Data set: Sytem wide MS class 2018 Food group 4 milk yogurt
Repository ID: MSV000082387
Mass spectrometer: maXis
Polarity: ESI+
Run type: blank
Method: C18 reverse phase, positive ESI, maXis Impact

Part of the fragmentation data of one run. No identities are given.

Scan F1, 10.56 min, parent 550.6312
LOW (≤ 5 %) at m/z 548.6109	282.2699.
HIGH (> 30 %) at m/z 550.6305.

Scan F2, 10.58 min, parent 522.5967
LOW (≤ 5 %) at m/z 299.0611.
MID (5–30 %) at m/z 520.5846	225.0430.
HIGH (> 30 %) at m/z 522.5974.

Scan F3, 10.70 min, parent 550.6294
MID (5–30 %) at m/z 493.9986	282.2773.
HIGH (> 30 %) at m/z 550.6287.

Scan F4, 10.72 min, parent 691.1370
MID (5–30 %) at m/z 357.0684	356.0707	355.0703	301.0552	300.0599	299.0619	225.0446	223.0644	190.9011.
HIGH (> 30 %) at m/z 691.1359.

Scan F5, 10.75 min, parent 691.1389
MID (5–30 %) at m/z 357.0704	356.0684	355.0670	301.0553	300.0619	299.0637	287.0082	223.0619	190.9021.
HIGH (> 30 %) at m/z 691.1395.

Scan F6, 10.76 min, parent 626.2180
LOW (≤ 5 %) at m/z 559.0195	540.0060	478.9929	477.9875	394.9716.
MID (5–30 %) at m/z 624.0333	622.0293	541.0095.
HIGH (> 30 %) at m/z 623.0316.

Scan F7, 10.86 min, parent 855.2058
LOW (≤ 5 %) at m/z 371.1005.
MID (5–30 %) at m/z 373.1006	359.0285	357.0690	356.0717	355.0687	301.0582	299.0614	285.0114.
HIGH (> 30 %) at m/z 855.2063.

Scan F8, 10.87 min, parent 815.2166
MID (5–30 %) at m/z 415.0390	357.0672	285.0103	167.0534	149.0450.
HIGH (> 30 %) at m/z 359.0283	356.0720	355.0711	299.0613	239.0944.

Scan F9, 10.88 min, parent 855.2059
LOW (≤ 5 %) at m/z 371.1014	361.0269	300.0612.
MID (5–30 %) at m/z 360.0315	359.0294	357.0668	356.0716	355.0709	299.0639.
HIGH (> 30 %) at m/z 855.2052.

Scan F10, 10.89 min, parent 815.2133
MID (5–30 %) at m/z 415.0382	285.0094	225.0426	167.0555	149.0450.
HIGH (> 30 %) at m/z 359.0289	356.0714	355.0706	299.0618	239.0954.

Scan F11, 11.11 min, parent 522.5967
LOW (≤ 5 %) at m/z 173.9877.
HIGH (> 30 %) at m/z 522.5993.

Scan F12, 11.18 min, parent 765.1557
MID (5–30 %) at m/z 357.0682	356.0728	355.0668	301.0599	300.0664	299.0614	285.0077	225.0457	223.0636.
HIGH (> 30 %) at m/z 765.1572.

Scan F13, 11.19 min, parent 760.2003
MID (5–30 %) at m/z 359.0288	357.0675	300.0643	225.0439.
HIGH (> 30 %) at m/z 371.1007	356.0713	355.0693	299.0620	285.0119	223.0635.

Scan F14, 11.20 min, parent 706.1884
MID (5–30 %) at m/z 373.1012	358.0643	357.0696	356.0711	301.0576	299.0649.
HIGH (> 30 %) at m/z 706.1915.

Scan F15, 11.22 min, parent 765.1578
LOW (≤ 5 %) at m/z 361.0281	301.0599.
MID (5–30 %) at m/z 705.1882	358.0660	357.0675	356.0726	355.0703	287.0094	224.0626.
HIGH (> 30 %) at m/z 765.1557.

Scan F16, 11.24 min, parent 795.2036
MID (5–30 %) at m/z 359.0284	357.0674	355.0749	301.0604	300.0642	299.0597	285.0136	238.0782	237.0802.
HIGH (> 30 %) at m/z 795.2035.

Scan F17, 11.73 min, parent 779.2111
HIGH (> 30 %) at m/z 779.2090.

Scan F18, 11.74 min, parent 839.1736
LOW (≤ 5 %) at m/z 686.4425	685.4380	429.0833	361.0192	356.0756	286.0117	285.0094.
MID (5–30 %) at m/z 357.0729	355.0754.
HIGH (> 30 %) at m/z 839.1736.

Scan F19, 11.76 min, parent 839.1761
LOW (≤ 5 %) at m/z 359.0258	356.0692	300.0587	299.0629	223.0631.
MID (5–30 %) at m/z 780.2111	779.1981	357.0711	355.0734.
HIGH (> 30 %) at m/z 839.1749.

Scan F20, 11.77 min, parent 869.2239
LOW (≤ 5 %) at m/z 431.0948	359.0270	357.0656	356.0693.
MID (5–30 %) at m/z 355.0711	237.0776.
HIGH (> 30 %) at m/z 869.2213.

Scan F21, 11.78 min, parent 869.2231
LOW (≤ 5 %) at m/z 361.0313	358.0641	357.0691	356.0655	300.0629	299.0595	237.0801.
HIGH (> 30 %) at m/z 869.2241.

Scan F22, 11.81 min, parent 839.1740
LOW (≤ 5 %) at m/z 371.1027	360.0264	355.0706	299.0691.
MID (5–30 %) at m/z 356.0766.
HIGH (> 30 %) at m/z 839.1755.

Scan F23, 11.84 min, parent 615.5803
HIGH (> 30 %) at m/z 615.5808.

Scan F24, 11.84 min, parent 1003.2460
LOW (≤ 5 %) at m/z 355.0776	299.0667.
HIGH (> 30 %) at m/z 1003.2441.

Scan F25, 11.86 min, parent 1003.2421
LOW (≤ 5 %) at m/z 430.0882	372.1004	371.1011	359.0264	356.0717	355.0686	299.0576	285.0100	223.0668.
HIGH (> 30 %) at m/z 1003.2446.

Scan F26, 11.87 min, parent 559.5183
MID (5–30 %) at m/z 559.4309.
HIGH (> 30 %) at m/z 559.5194.

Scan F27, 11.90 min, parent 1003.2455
LOW (≤ 5 %) at m/z 429.0896	372.0988	371.1056	359.0255	357.0659	356.0685	299.0619	223.0625.
MID (5–30 %) at m/z 355.0697.
HIGH (> 30 %) at m/z 1003.2457.

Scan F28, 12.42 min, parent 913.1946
LOW (≤ 5 %) at m/z 359.0278	357.0678	356.0734.
MID (5–30 %) at m/z 355.0669	299.0551.
HIGH (> 30 %) at m/z 913.1950.

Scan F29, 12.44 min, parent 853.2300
LOW (≤ 5 %) at m/z 361.0161	357.0702	356.0742	355.0657	285.0094	224.0627	215.9959.
HIGH (> 30 %) at m/z 853.2297.

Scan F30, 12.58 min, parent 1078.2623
LOW (≤ 5 %) at m/z 361.0261	357.0705	356.0579	355.0722	299.0602.
HIGH (> 30 %) at m/z 1078.2646.

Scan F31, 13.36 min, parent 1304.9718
LOW (≤ 5 %) at m/z 713.9663	704.9603	681.9539.
MID (5–30 %) at m/z 1304.9750	711.9543	702.9633	622.0311.
HIGH (> 30 %) at m/z 703.9608	701.9603.

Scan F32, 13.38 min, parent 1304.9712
LOW (≤ 5 %) at m/z 713.9565	702.0346	681.9545.
MID (5–30 %) at m/z 1304.9714	711.9544	704.9565	702.9645	622.0306.
HIGH (> 30 %) at m/z 703.9608	701.9612.

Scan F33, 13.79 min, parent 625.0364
LOW (≤ 5 %) at m/z 558.0160	477.9896	475.9933	455.9867	393.9713.
MID (5–30 %) at m/z 623.0320	540.0060.
HIGH (> 30 %) at m/z 622.0287.

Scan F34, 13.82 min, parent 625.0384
LOW (≤ 5 %) at m/z 558.0161	477.9895	475.9943	393.9710.
MID (5–30 %) at m/z 623.0316	540.0056.
HIGH (> 30 %) at m/z 622.0287.
